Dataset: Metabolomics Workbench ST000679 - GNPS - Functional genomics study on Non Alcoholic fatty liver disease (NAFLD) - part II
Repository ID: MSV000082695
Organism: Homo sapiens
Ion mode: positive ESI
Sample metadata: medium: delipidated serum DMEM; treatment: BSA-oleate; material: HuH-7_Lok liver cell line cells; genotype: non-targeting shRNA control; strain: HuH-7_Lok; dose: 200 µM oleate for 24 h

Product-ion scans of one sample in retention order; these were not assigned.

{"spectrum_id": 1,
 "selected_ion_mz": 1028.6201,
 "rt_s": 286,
 "x": [1028.6083, 638.3359, 621.3117, 565.2498, 509.1831],
 "y": [21, 41, 100, 8, 4]}

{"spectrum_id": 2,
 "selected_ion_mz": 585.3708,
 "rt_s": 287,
 "x": [585.3661, 554.5223, 536.5050, 518.4942, 506.4987, 292.1047, 274.0937, 264.2701, 197.0442, 167.0344],
 "y": [59, 14, 97, 51, 15, 51, 100, 61, 11, 12]}

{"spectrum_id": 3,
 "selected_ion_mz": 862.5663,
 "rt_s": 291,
 "x": [862.5738, 845.5220, 844.6168, 520.5078, 387.2855, 386.2796, 385.2731, 363.2875, 362.2793, 361.2733],
 "y": [100, 12, 20, 19, 4, 8, 16, 24, 7, 7]}

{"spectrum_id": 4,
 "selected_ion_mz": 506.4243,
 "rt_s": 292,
 "x": [506.4252, 489.3909, 489.3098, 488.2463, 377.1895, 116.1433, 88.1123],
 "y": [100, 4, 23, 3, 12, 2, 64]}

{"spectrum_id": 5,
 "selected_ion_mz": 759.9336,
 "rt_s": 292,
 "x": [759.9325, 657.2308, 618.5244, 600.5056, 520.5094, 366.1399, 292.1023, 274.0923, 264.2673, 204.0833],
 "y": [100, 37, 39, 27, 81, 63, 50, 87, 45, 32]}

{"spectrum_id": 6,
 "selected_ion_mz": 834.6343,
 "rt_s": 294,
 "x": [834.6443, 817.5209, 776.5815, 581.3433, 184.0723],
 "y": [16, 5, 100, 3, 7]}

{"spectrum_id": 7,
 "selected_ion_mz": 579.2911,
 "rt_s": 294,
 "x": [579.2971, 301.1410],
 "y": [20, 100]}

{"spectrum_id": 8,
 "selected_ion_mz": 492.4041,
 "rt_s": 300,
 "x": [492.3983, 475.3895, 475.3165, 434.2728, 411.1070, 391.2739, 363.1669, 307.1199, 102.1280, 59.0624],
 "y": [94, 3, 7, 7, 6, 3, 8, 6, 100, 10]}

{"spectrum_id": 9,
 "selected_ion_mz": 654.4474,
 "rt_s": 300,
 "x": [654.4492, 637.3039, 581.2910, 581.2427, 525.1870, 513.4413, 361.2733, 301.1375, 294.1834, 203.1763],
 "y": [100, 96, 3, 45, 3, 9, 21, 20, 9, 6]}

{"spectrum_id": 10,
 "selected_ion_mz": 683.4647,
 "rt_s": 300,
 "x": [683.4725, 647.2939, 624.4936, 623.3542, 623.3219, 623.2944, 549.4042, 265.2709, 59.0677, 59.0618],
 "y": [100, 2, 3, 1, 5, 1, 2, 1, 2, 2]}

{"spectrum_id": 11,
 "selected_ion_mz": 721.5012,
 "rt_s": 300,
 "x": [663.5370, 663.4976, 662.4457, 538.4724, 536.4803, 339.2889, 313.2751, 311.2581, 285.2419, 184.0757],
 "y": [77, 26, 43, 23, 66, 100, 48, 58, 59, 40]}

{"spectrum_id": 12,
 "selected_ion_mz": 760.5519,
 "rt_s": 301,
 "x": [760.5589, 742.5414, 702.5102, 619.5241, 601.5206, 184.0728],
 "y": [100, 27, 69, 7, 21, 18]}

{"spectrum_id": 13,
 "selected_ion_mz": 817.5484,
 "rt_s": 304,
 "x": [817.5500, 800.5212, 744.4565, 688.3976, 632.3317, 526.2925, 470.2333, 364.1893, 219.1741, 163.1118],
 "y": [100, 13, 25, 44, 15, 10, 8, 4, 19, 5]}

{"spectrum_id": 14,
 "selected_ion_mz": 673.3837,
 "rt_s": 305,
 "x": [656.4656, 656.4421, 532.4518, 522.3932, 184.0707],
 "y": [12, 25, 45, 100, 90]}

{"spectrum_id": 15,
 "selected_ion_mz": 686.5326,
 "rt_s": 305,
 "x": [686.5273, 675.5414, 638.4556, 514.4620, 492.4804, 474.4670, 391.2853, 279.1597, 184.0731, 149.0234],
 "y": [38, 100, 36, 20, 3, 4, 24, 9, 26, 9]}

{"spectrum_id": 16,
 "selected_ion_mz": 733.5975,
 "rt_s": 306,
 "x": [733.5919, 675.5456, 184.0739],
 "y": [20, 100, 25]}

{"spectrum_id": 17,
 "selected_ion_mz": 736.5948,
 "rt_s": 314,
 "x": [678.5076, 551.4957, 184.0728],
 "y": [100, 10, 19]}

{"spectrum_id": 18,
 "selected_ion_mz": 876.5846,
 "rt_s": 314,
 "x": [859.5291, 599.5031, 577.5189],
 "y": [18, 100, 3]}

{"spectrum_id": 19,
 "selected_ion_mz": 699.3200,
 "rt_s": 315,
 "x": [697.5042, 690.4897, 681.5472, 640.4848, 640.4545, 558.4601, 516.4910, 516.4704, 516.4550, 184.0729],
 "y": [12, 7, 7, 38, 54, 16, 8, 15, 16, 100]}

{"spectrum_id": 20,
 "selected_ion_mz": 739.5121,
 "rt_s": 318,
 "x": [739.5127, 722.4950, 680.4731, 680.4335, 598.5021, 556.4451, 550.4895, 549.4804, 534.4694, 184.0704],
 "y": [100, 2, 2, 11, 2, 4, 20, 3, 2, 2]}

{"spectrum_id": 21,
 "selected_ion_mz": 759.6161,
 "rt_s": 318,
 "x": [701.5587, 699.5388, 618.5217, 600.5106, 574.4923, 364.2943, 363.2914, 184.0720],
 "y": [100, 5, 8, 5, 12, 9, 9, 21]}

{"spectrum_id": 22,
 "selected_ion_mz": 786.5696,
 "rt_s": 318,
 "x": [786.5663, 768.5522, 728.5234, 645.5441, 627.5343, 601.5083, 357.2993, 339.2892, 184.0724],
 "y": [100, 4, 54, 22, 7, 3, 2, 2, 15]}

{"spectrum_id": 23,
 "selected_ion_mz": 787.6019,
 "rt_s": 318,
 "x": [769.5508, 729.5267, 728.5233, 704.5182, 646.5466, 645.5403, 628.5430, 185.0771, 184.0728],
 "y": [5, 100, 8, 15, 42, 4, 12, 4, 22]}

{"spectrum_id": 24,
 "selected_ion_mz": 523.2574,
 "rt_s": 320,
 "x": [253.1290, 215.0802, 159.0784, 159.0218, 141.0696, 131.0783, 131.0476, 117.0727, 107.0486],
 "y": [13, 48, 100, 38, 7, 17, 12, 9, 18]}

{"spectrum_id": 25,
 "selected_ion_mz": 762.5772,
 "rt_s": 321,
 "x": [762.5737, 704.5234, 184.0731],
 "y": [28, 100, 16]}

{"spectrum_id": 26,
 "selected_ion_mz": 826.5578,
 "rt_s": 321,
 "x": [809.5358, 808.5841, 549.4929, 387.2918, 385.2737, 375.2922, 337.2735, 327.2899, 325.2745, 184.0729],
 "y": [32, 100, 22, 13, 20, 16, 15, 29, 16, 35]}

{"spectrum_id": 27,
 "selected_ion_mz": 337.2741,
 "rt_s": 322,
 "x": [337.2734, 279.0952, 254.1585, 245.2222, 133.1016, 109.0987, 95.0887, 83.0899, 81.0725, 59.0634],
 "y": [100, 3, 2, 2, 3, 3, 3, 2, 2, 46]}

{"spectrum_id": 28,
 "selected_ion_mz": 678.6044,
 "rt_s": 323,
 "x": [185.0760, 184.0729, 124.9995],
 "y": [28, 100, 4]}

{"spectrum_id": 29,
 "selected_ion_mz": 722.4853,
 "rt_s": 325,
 "x": [714.5237, 712.5577, 705.4843, 692.5214, 581.4624, 550.4913, 537.4880, 327.2926, 185.0761, 184.0732],
 "y": [5, 4, 4, 5, 6, 20, 100, 10, 10, 66]}

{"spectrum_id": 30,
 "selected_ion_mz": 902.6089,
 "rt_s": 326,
 "x": [885.5512, 625.5191, 339.2899],
 "y": [17, 100, 6]}

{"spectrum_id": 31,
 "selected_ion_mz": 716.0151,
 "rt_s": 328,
 "x": [716.0190, 714.2323, 704.5374, 184.0733],
 "y": [47, 3, 3, 100]}

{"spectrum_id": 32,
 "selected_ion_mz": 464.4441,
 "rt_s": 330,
 "x": [464.4509, 447.3737, 447.3537, 446.3712, 429.3722, 264.2709, 236.2358, 165.0895],
 "y": [21, 3, 4, 6, 100, 10, 8, 12]}

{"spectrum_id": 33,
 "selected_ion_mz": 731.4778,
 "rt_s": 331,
 "x": [729.2096, 185.0758, 184.0730, 124.9999],
 "y": [11, 42, 100, 7]}

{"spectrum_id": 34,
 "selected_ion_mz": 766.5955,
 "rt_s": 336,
 "x": [749.5345, 731.5271, 713.5152, 577.5182, 339.2902, 313.2741, 184.0741],
 "y": [47, 11, 3, 9, 100, 92, 6]}

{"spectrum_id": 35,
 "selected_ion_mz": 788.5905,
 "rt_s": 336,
 "x": [788.5925, 730.5401, 603.5233, 184.0735],
 "y": [22, 100, 3, 14]}

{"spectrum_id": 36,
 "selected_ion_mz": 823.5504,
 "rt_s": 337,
 "x": [823.5421, 805.5366, 638.5236, 637.5273, 387.2884, 339.2909],
 "y": [100, 3, 80, 10, 26, 40]}

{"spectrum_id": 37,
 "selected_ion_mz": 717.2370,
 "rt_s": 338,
 "x": [699.5670, 186.0767, 185.0768, 184.0737],
 "y": [4, 3, 22, 100]}

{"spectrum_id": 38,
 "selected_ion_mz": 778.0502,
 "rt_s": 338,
 "x": [730.5498, 730.5266, 720.5738, 720.5473, 719.5401, 719.4520, 718.5555, 595.4718, 325.2684, 184.0724],
 "y": [7, 8, 9, 29, 100, 20, 6, 16, 6, 37]}

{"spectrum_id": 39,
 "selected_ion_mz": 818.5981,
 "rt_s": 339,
 "x": [801.5607, 731.5452, 718.5386, 365.3007, 364.2948, 363.2924, 341.2973, 340.2936, 339.2894, 184.0747],
 "y": [98, 100, 27, 71, 72, 49, 44, 80, 90, 45]}

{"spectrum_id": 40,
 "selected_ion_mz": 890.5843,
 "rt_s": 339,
 "x": [890.5805, 873.5543, 613.5217, 391.3238, 385.2742, 327.2901],
 "y": [19, 20, 100, 6, 4, 5]}

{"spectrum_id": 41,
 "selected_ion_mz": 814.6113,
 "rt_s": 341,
 "x": [814.5995, 756.5532, 625.5165, 184.0724],
 "y": [33, 100, 6, 13]}

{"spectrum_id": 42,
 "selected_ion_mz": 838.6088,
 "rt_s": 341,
 "x": [838.5988, 780.5538, 653.5436, 184.0734],
 "y": [37, 100, 6, 11]}

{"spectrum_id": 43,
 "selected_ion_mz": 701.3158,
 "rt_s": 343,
 "x": [683.5422, 560.4771, 558.7141, 369.3610, 184.0736],
 "y": [10, 60, 3, 5, 100]}

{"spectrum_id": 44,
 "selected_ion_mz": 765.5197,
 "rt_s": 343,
 "x": [765.5204, 707.5455, 624.4982, 623.4982, 622.4898, 576.5077, 184.0725],
 "y": [100, 13, 57, 10, 12, 3, 5]}

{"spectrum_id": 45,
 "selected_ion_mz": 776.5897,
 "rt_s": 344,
 "x": [758.5419, 718.5383, 604.5387, 340.2931, 339.2897, 184.0726],
 "y": [5, 100, 5, 69, 68, 20]}

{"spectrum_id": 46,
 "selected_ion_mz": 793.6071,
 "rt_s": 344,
 "x": [776.5538, 758.5427, 604.5383, 340.2939, 339.2900, 184.0731],
 "y": [36, 12, 6, 97, 100, 9]}

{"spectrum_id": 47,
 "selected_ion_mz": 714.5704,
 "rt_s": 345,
 "x": [704.5703, 703.5757, 666.4867, 573.4866, 542.4899, 184.0735],
 "y": [3, 46, 18, 100, 7, 19]}

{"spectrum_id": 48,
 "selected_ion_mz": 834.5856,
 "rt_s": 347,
 "x": [834.5781, 776.5784, 704.4837, 703.5770, 676.4326, 675.4918, 649.5219, 563.3525, 184.0734],
 "y": [100, 2, 1, 4, 2, 5, 37, 3, 14]}

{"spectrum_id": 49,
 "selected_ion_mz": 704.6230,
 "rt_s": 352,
 "x": [702.3305, 686.5691, 185.0759, 184.0731, 125.0002, 86.0978],
 "y": [7, 15, 46, 100, 8, 3]}

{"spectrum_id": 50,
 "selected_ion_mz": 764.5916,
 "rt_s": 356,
 "x": [706.5410, 623.5042, 579.5281, 578.5222, 577.5208, 337.2726, 184.0738],
 "y": [100, 78, 21, 5, 3, 6, 28]}

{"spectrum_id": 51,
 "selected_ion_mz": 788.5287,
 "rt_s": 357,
 "x": [788.5298, 730.5419, 647.5056, 603.5361],
 "y": [99, 11, 100, 61]}

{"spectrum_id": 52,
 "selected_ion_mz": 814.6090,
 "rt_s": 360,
 "x": [756.5553, 629.5417, 628.5394, 627.5399, 184.0752],
 "y": [100, 59, 12, 7, 12]}

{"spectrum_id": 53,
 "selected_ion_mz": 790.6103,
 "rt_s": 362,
 "x": [790.6068, 732.5533, 649.5123, 605.5381, 369.3510, 184.0737],
 "y": [20, 100, 3, 3, 4, 14]}

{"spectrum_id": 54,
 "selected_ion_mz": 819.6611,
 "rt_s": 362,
 "x": [802.5840, 732.5539, 366.3011, 365.3076, 339.2911, 184.0733],
 "y": [4, 100, 4, 4, 4, 14]}

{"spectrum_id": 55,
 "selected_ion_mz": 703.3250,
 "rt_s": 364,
 "x": [685.5647, 562.4901, 561.4854, 184.0731],
 "y": [4, 49, 5, 100]}

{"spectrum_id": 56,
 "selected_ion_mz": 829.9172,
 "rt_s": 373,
 "x": [811.6553, 811.6046, 771.5803, 771.4681, 746.6067, 746.5651, 647.5074, 644.5660, 630.5265, 184.0729],
 "y": [13, 62, 37, 10, 13, 100, 9, 11, 9, 75]}

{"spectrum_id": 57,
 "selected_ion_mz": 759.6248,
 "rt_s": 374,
 "x": [757.1524, 185.0750, 184.9617, 184.8564, 184.0726, 124.9998, 86.0978],
 "y": [20, 38, 7, 5, 100, 11, 5]}

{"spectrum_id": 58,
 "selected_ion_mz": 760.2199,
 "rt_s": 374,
 "x": [758.1488, 186.0780, 185.0765, 184.0734, 125.0000],
 "y": [4, 13, 38, 100, 5]}

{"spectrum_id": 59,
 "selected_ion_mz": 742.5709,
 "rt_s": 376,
 "x": [601.5111, 600.5091, 599.5051, 312.2617],
 "y": [100, 17, 10, 4]}

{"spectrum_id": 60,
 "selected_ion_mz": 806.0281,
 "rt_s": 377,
 "x": [786.6127, 785.5886, 784.6021, 784.5727, 748.5815, 747.5731, 747.4979, 746.5803, 623.5021, 184.0733],
 "y": [9, 26, 8, 10, 14, 79, 25, 7, 30, 100]}

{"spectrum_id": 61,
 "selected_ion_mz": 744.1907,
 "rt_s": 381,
 "x": [603.5161, 602.5193, 601.5132, 600.5090, 575.5044, 549.4856, 316.2910, 313.2712, 185.0745, 184.0728],
 "y": [100, 54, 42, 9, 34, 8, 6, 11, 6, 73]}

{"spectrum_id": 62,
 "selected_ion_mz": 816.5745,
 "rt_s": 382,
 "x": [816.5771, 758.5702, 675.5358, 631.5562, 630.5485, 629.5494, 184.0726],
 "y": [83, 100, 11, 44, 8, 6, 14]}

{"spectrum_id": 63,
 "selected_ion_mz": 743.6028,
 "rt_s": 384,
 "x": [602.5200, 601.5155, 600.5081, 184.0725],
 "y": [100, 13, 9, 19]}

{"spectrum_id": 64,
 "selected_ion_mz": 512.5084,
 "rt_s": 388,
 "x": [512.5048, 494.4914, 476.4820, 302.3117, 284.2885, 256.2652, 238.2463, 228.2349, 226.2512],
 "y": [100, 92, 4, 7, 4, 11, 5, 4, 3]}

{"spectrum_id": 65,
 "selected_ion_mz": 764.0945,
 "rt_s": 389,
 "x": [735.5494, 721.4884, 623.5064, 623.4642, 579.5899, 579.5385, 186.0749, 184.0709],
 "y": [5, 6, 100, 5, 4, 91, 8, 13]}

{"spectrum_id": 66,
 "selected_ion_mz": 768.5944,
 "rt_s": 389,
 "x": [627.5261, 626.5243, 625.5206, 579.5363, 341.2970, 340.2939, 339.2903],
 "y": [100, 21, 14, 16, 4, 8, 6]}

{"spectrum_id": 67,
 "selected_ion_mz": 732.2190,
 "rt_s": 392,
 "x": [185.0760, 184.0731],
 "y": [10, 100]}

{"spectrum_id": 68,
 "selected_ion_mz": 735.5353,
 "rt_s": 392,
 "x": [733.2283, 497.3444, 496.3403, 479.3331, 185.0756, 184.9630, 184.0731, 125.0002, 86.0978],
 "y": [15, 5, 3, 3, 44, 4, 100, 9, 4]}

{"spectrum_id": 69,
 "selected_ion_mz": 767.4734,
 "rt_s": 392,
 "x": [626.5213, 625.5193, 340.2930, 339.2893],
 "y": [100, 12, 6, 6]}

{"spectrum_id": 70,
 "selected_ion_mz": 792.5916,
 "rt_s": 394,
 "x": [651.5347, 607.5568, 606.5573, 365.3061, 184.0736],
 "y": [100, 20, 4, 3, 6]}

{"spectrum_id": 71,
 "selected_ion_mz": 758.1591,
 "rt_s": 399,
 "x": [617.5325, 616.5305, 185.0769, 184.0731],
 "y": [9, 5, 6, 100]}

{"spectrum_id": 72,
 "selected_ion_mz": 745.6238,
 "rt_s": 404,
 "x": [745.6143, 604.5314, 603.5247, 602.5222, 315.2832, 314.2768, 184.0718],
 "y": [75, 100, 18, 19, 5, 4, 28]}

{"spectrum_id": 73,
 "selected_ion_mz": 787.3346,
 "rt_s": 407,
 "x": [785.0935, 523.3603, 522.3584, 185.0754, 184.9619, 184.0729, 124.9999, 86.0977],
 "y": [16, 4, 3, 35, 4, 100, 9, 4]}

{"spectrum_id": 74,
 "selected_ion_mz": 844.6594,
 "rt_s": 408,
 "x": [786.6016, 184.0739],
 "y": [100, 11]}

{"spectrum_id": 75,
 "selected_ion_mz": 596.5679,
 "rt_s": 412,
 "x": [596.5740, 594.6711, 561.4615, 520.5067, 519.4374, 519.4277, 353.2668, 325.2378, 264.2678, 59.0636],
 "y": [100, 2, 7, 3, 2, 4, 8, 3, 2, 13]}

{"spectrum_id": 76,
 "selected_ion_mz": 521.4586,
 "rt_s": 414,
 "x": [521.4581, 503.4922, 283.2812, 282.2811, 265.2737, 264.2695, 252.2684, 237.2397, 236.2398, 211.2079],
 "y": [100, 2, 2, 3, 13, 10, 3, 2, 3, 2]}

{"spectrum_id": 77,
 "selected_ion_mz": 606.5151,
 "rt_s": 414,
 "x": [606.5214, 589.4803, 571.4736, 363.2874, 337.2695, 335.2617, 311.2565, 309.2439, 285.2470, 283.2303],
 "y": [100, 22, 25, 6, 17, 9, 38, 11, 6, 25]}

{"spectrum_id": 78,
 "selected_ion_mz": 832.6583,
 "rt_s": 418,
 "x": [832.6528, 774.6026, 184.0737],
 "y": [31, 100, 11]}

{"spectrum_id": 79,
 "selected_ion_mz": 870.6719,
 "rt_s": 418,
 "x": [870.6674, 812.6179, 184.0734],
 "y": [29, 100, 10]}

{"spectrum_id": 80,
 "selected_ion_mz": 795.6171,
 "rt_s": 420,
 "x": [654.5551, 653.5533, 368.3255, 367.3225, 366.3098],
 "y": [100, 13, 5, 5, 3]}

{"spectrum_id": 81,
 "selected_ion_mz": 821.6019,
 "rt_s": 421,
 "x": [821.5995, 763.6059, 762.5959, 680.5673, 679.5731, 184.0740],
 "y": [100, 18, 2, 50, 4, 6]}

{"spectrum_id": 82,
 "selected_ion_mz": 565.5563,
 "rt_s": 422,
 "x": [547.5266, 547.4745, 529.5098, 339.2884, 311.2592, 285.2446, 283.2259, 265.2717, 263.2541, 262.2536],
 "y": [100, 29, 6, 10, 39, 3, 4, 5, 23, 25]}

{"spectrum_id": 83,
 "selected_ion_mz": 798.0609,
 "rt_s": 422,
 "x": [657.5614, 656.5593, 655.5583, 654.5515, 629.5522, 615.5361, 603.5350, 313.2745, 184.0730],
 "y": [15, 66, 19, 12, 3, 4, 26, 4, 100]}

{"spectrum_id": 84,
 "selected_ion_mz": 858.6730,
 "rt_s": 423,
 "x": [800.6157, 799.5268, 771.5712, 675.5332, 630.5508, 184.0734],
 "y": [100, 7, 4, 7, 4, 11]}

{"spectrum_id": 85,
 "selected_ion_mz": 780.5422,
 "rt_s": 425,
 "x": [762.6719, 762.5999, 737.5069, 639.5364, 617.5544, 605.5361, 600.5671, 595.5539, 579.5398, 184.0725],
 "y": [5, 33, 13, 100, 4, 5, 5, 9, 7, 9]}

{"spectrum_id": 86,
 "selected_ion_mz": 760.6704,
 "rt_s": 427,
 "x": [742.6342, 619.5576, 618.5529, 185.0764, 184.0735, 124.9998],
 "y": [5, 29, 4, 16, 100, 3]}

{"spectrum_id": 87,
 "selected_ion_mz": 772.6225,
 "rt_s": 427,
 "x": [631.5579, 630.5540, 629.5489, 184.0737],
 "y": [100, 15, 12, 4]}

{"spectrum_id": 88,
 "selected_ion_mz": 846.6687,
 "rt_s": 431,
 "x": [846.6683, 788.6176, 184.0733],
 "y": [24, 100, 10]}

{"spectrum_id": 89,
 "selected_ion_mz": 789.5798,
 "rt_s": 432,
 "x": [787.1034, 606.5555, 525.3755, 524.3729, 185.0757, 184.9626, 184.8571, 184.0733, 125.0003, 86.0982],
 "y": [26, 3, 6, 4, 38, 6, 6, 100, 10, 5]}

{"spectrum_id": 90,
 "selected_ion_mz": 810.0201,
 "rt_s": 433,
 "x": [790.6296, 789.6241, 788.6183, 751.5245, 668.5705, 627.5333, 605.5519, 467.2569, 184.0732, 146.9821],
 "y": [6, 28, 100, 98, 22, 68, 23, 3, 40, 8]}

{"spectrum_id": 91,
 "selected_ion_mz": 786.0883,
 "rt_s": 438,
 "x": [645.5710, 644.5685, 630.5549, 185.0785, 184.0733],
 "y": [9, 12, 3, 3, 100]}

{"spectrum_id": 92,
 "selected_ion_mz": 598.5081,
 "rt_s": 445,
 "x": [598.5150, 581.5091, 563.4927, 521.4537, 355.2809, 353.2686, 335.2927, 327.2558, 313.2672, 312.2613],
 "y": [100, 5, 20, 10, 5, 13, 25, 27, 5, 5]}

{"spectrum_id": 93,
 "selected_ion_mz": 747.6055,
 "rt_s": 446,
 "x": [606.5546, 605.5522],
 "y": [100, 13]}

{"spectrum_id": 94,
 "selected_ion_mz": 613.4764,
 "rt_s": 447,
 "x": [613.4818, 596.5142, 578.5285, 578.5043, 341.2967, 340.2915, 314.2679, 313.2613, 312.2628, 311.2582],
 "y": [100, 3, 12, 9, 8, 3, 4, 3, 5, 4]}

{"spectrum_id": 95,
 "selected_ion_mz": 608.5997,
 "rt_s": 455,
 "x": [573.4878, 552.3344, 496.2727, 495.2635, 440.2082, 439.2051, 341.3076, 339.2895, 313.2727, 309.2413],
 "y": [94, 77, 92, 27, 32, 16, 26, 100, 23, 23]}

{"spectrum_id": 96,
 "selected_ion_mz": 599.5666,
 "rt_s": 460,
 "x": [582.5176, 564.5084, 340.2944, 339.2901, 328.2943, 327.2903, 314.2787, 313.2747, 300.2631, 299.2598],
 "y": [8, 100, 21, 15, 9, 8, 8, 7, 18, 17]}

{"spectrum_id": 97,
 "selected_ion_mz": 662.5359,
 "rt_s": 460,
 "x": [645.5272, 627.5320, 389.2715, 363.2897, 362.2839, 341.2975, 340.2950, 339.2893, 338.2791, 149.0239],
 "y": [100, 44, 8, 17, 11, 26, 44, 46, 11, 16]}

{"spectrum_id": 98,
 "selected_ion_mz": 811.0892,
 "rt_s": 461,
 "x": [752.5875, 751.5804, 670.5933, 670.5687, 669.5768, 630.6127, 628.5944, 627.5951, 185.0755, 184.0734],
 "y": [32, 100, 41, 19, 58, 22, 12, 82, 11, 64]}

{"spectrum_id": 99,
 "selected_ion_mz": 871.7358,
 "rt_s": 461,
 "x": [871.7391, 813.6858, 686.6129, 184.0726],
 "y": [14, 100, 5, 14]}

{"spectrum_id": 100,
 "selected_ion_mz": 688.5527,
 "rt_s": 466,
 "x": [688.5616, 671.5297, 653.5533, 393.3734, 389.2716, 314.2783, 265.2531, 167.0338, 149.0237, 111.1175],
 "y": [100, 80, 5, 9, 10, 4, 5, 3, 24, 4]}
